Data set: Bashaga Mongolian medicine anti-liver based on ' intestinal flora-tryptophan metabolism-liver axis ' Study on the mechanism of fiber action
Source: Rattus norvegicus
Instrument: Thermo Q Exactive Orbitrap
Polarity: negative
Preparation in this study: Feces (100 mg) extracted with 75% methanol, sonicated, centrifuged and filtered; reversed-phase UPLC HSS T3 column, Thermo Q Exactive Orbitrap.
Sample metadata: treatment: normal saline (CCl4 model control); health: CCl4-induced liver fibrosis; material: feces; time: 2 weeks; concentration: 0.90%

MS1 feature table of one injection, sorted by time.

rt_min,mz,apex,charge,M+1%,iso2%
9.64,618.1908,2.0e5,1,36,-
9.64,118.9257,2.0e5,-,-,-
9.64,192.9282,1.7e5,-,-,-
9.64,600.2757,1.2e5,-,-,-
9.64,394.8906,9.5e4,-,-,-
9.64,471.3253,9.1e4,-,-,-
9.64,134.8881,8.4e4,-,-,-
9.64,163.9126,6.8e4,-,-,-
9.64,148.9692,6.8e4,-,-,-
9.64,535.2738,6.3e4,-,-,-
9.64,147.9620,5.9e4,-,-,-
9.64,178.8393,3.7e4,-,-,-
9.64,102.9322,3.3e4,-,-,-
9.64,119.8987,3.2e4,-,-,-
9.64,447.3119,3.1e4,-,-,-
9.64,190.9323,1.8e4,-,-,-
9.64,386.8619,1.7e4,-,-,-
9.64,134.9350,1.7e4,-,-,-
9.64,265.1480,1.6e4,-,-,-
9.64,346.9972,1.5e4,-,-,-
9.64,128.9273,1.4e4,-,-,-
9.64,134.8512,1.3e4,-,-,-
9.67,462.1204,3.9e5,-,-,-
9.67,571.2892,3.8e5,1,26,-
9.67,461.3274,2.4e5,1,36,-
9.67,371.1530,2.1e5,-,-,-
9.67,365.2367,1.8e5,-,-,-
9.67,356.2054,1.8e5,-,-,-
9.67,375.1484,1.3e5,-,-,-
9.67,447.3482,1.3e5,-,-,-
9.67,499.3101,1.0e5,1,27,-
9.67,134.8992,5.9e4,-,-,-
9.67,479.2838,5.6e4,-,-,-
9.67,417.3013,5.3e4,-,-,-
9.67,227.9348,3.8e4,-,-,-
9.67,525.2889,3.6e4,-,-,-
9.67,519.2787,3.1e4,-,-,-
9.67,403.8523,3.0e4,-,-,-
9.67,533.3848,2.7e4,-,-,-
9.71,406.1454,3.8e5,-,-,-
9.71,339.2152,3.2e5,-,-,-
9.71,396.1164,1.9e5,-,-,-
9.71,607.4582,1.4e5,1,38,-
9.71,459.3481,1.2e5,-,-,-
9.71,639.4840,1.1e5,1,52,-
9.71,239.1287,4.4e4,-,-,-
9.71,535.3486,3.7e4,-,-,-
9.71,363.9101,3.4e4,-,-,-
9.71,639.2760,2.8e4,-,-,-
9.71,387.2908,2.5e4,-,-,-
9.71,764.9021,2.4e4,-,-,-
9.75,285.2436,4.1e5,1,15,-
9.75,516.1081,1.6e5,-,-,-
9.75,469.3322,1.3e5,-,-,-
9.75,507.2730,1.2e5,1,23,-
9.75,609.4735,9.0e4,-,-,-
9.75,115.9151,5.8e4,-,-,-
9.75,260.9163,4.6e4,-,-,-
9.75,343.8935,3.6e4,-,-,-
9.75,345.8940,3.5e4,-,-,-
9.75,398.8864,2.8e4,-,-,-
9.75,232.8584,2.1e4,-,-,-
9.75,245.9030,1.4e4,-,-,-
9.75,145.9407,1.3e4,-,-,-
9.78,473.3272,4.1e5,1,35,-
9.78,481.2996,2.3e5,1,32,-
9.78,514.1113,1.7e5,-,-,-
9.78,478.1349,1.3e5,-,-,-
9.78,461.3637,8.4e4,-,-,-
9.78,480.1314,7.4e4,-,-,-
9.78,338.2702,3.6e4,-,-,-
9.78,541.3175,3.0e4,-,-,-
9.78,297.9228,2.6e4,-,-,-
9.78,426.8286,2.4e4,-,-,-
9.82,473.2910,9.6e4,-,-,-
9.82,457.3327,4.0e4,-,-,-
9.82,171.9460,3.4e4,-,-,-
9.82,165.8936,3.3e4,-,-,-
9.82,165.9284,2.7e4,-,-,-
9.82,221.8421,2.3e4,-,-,-
9.82,306.9191,1.9e4,-,-,-
9.82,186.9331,1.8e4,-,-,-
9.85,356.1297,4.1e5,1,20,-
9.85,346.1008,2.5e5,-,-,-
9.85,412.1045,1.4e5,-,-,-
9.85,219.8449,4.6e4,-,-,-
9.85,255.8221,4.3e4,-,-,-
9.85,339.1268,3.7e4,-,-,-
9.85,209.8333,2.9e4,-,-,-
9.85,154.8678,2.8e4,-,-,-
9.85,428.8708,2.8e4,-,-,-
9.85,525.3247,2.7e4,-,-,-
9.85,464.8786,2.3e4,-,-,-
9.85,122.0235,2.2e4,-,-,-
9.85,148.9380,2.2e4,-,-,-
9.85,623.4525,1.8e4,-,-,-
9.89,509.2886,1.6e5,-,-,-
9.89,541.2264,1.0e5,-,-,-
9.89,327.2905,8.8e4,-,-,-
9.89,473.3637,8.1e4,1,35,-
9.89,205.8391,7.7e4,-,-,-
9.89,194.9236,6.5e4,-,-,-
9.89,236.8169,5.0e4,-,-,-
9.89,224.8265,3.8e4,-,-,-
9.89,235.8198,3.4e4,-,-,-
9.89,161.8489,3.2e4,-,-,-
9.89,415.3219,3.0e4,-,-,-
9.89,493.3525,3.0e4,-,-,-
9.89,130.9278,2.9e4,-,-,-
9.89,163.8460,2.8e4,-,-,-
9.89,207.1021,2.5e4,-,-,-
9.89,262.9119,2.5e4,-,-,-
9.89,728.4863,2.3e4,-,-,-
9.89,252.9162,2.1e4,-,-,-
9.89,380.9004,1.3e4,-,-,-
9.93,125.8720,7.9e4,-,-,-
9.93,565.3589,6.0e4,-,-,-
9.93,413.8814,5.8e4,-,-,-
9.93,299.2590,3.7e4,-,-,-
9.93,358.8412,3.7e4,-,-,-
9.93,535.4001,3.5e4,-,-,-
9.93,277.9065,3.3e4,-,-,-
9.93,138.0185,3.2e4,-,-,-
9.93,218.8245,2.5e4,-,-,-
9.93,760.5560,2.5e4,-,-,-
9.93,494.7898,2.3e4,-,-,-
9.93,286.8409,2.2e4,-,-,-
9.93,182.8995,2.0e4,-,-,-
9.95,234.8196,1.2e5,-,-,-
9.95,459.3482,9.4e4,1,29,-
9.95,217.8651,5.0e4,-,-,-
9.95,677.5228,3.5e4,-,-,-
9.95,575.4687,1.4e4,-,-,-
9.95,492.7712,1.4e4,-,-,-
9.99,495.2789,1.9e5,1,30,-
9.99,153.8676,1.7e5,-,-,-
9.99,378.3014,1.5e5,-,-,-
9.99,425.3638,1.1e5,1,32,-
9.99,431.3167,9.2e4,-,-,-
9.99,507.3148,9.0e4,1,36,-
9.99,211.9139,5.8e4,-,-,-
9.99,377.2729,4.2e4,-,-,-
9.99,268.7791,4.1e4,-,-,-
9.99,738.5065,2.8e4,-,-,-
9.99,371.8186,1.5e4,-,-,-
9.99,494.8169,1.2e4,-,-,-
10.02,163.8964,8.9e4,-,-,-
10.02,365.2309,6.9e4,-,-,-
10.02,411.8810,5.6e4,-,-,-
10.02,447.3480,5.4e4,-,-,-
10.02,482.7897,3.5e4,-,-,-
10.02,207.9306,3.1e4,-,-,-
10.02,321.2200,3.0e4,-,-,-
10.02,119.9225,1.4e4,-,-,-
10.02,261.8509,1.4e4,-,-,-
10.06,417.3012,2.1e5,-,-,-
10.06,316.7787,5.4e4,-,-,-
10.06,200.8508,3.5e4,-,-,-
10.06,254.8518,3.0e4,-,-,-
10.06,391.2161,2.5e4,-,-,-
10.06,410.8607,1.6e4,-,-,-
10.10,235.8436,4.7e4,-,-,-
10.10,174.8630,4.5e4,-,-,-
10.10,354.8289,3.1e4,-,-,-
10.10,208.8245,3.0e4,-,-,-
10.10,360.9159,2.4e4,-,-,-
10.13,491.2470,3.2e5,-,-,-
10.13,427.2982,3.2e5,-,-,-
10.13,469.2572,2.7e5,1,28,-
10.13,433.3322,2.6e5,-,-,-
10.13,461.3637,2.2e5,-,-,-
10.13,382.1454,2.1e5,-,-,-
10.13,543.3356,7.1e4,-,-,-
10.13,174.8863,7.1e4,-,-,-
10.13,438.1199,6.7e4,-,-,-
10.13,215.0013,6.0e4,-,-,-
10.13,537.2448,3.6e4,-,-,-
10.13,202.8568,3.3e4,-,-,-
10.13,352.2857,2.9e4,-,-,-
10.13,377.1059,2.9e4,-,-,-
10.13,408.8866,1.8e4,-,-,-
10.17,451.3794,1.1e5,1,40,-
10.17,637.4678,5.2e4,-,-,-
10.17,600.5211,3.8e4,-,-,-
10.17,617.5103,3.4e4,-,-,-
10.17,224.8030,3.3e4,-,-,-
10.17,299.9188,3.3e4,-,-,-
10.17,378.7536,3.1e4,-,-,-
10.17,384.7660,1.6e4,-,-,-
10.17,349.8345,1.4e4,-,-,-
10.20,118.9256,3.5e5,-,-,-
10.20,285.2435,3.2e5,-,-,-
10.20,699.3197,1.3e5,1,52,-
10.20,497.2944,1.2e5,-,-,-
10.20,435.3476,8.5e4,-,-,-
10.20,116.8933,4.6e4,-,-,-
10.20,443.3170,4.0e4,-,-,-
10.20,223.7978,2.3e4,-,-,-
10.20,196.0250,2.1e4,-,-,-
10.20,431.8970,1.9e4,-,-,-
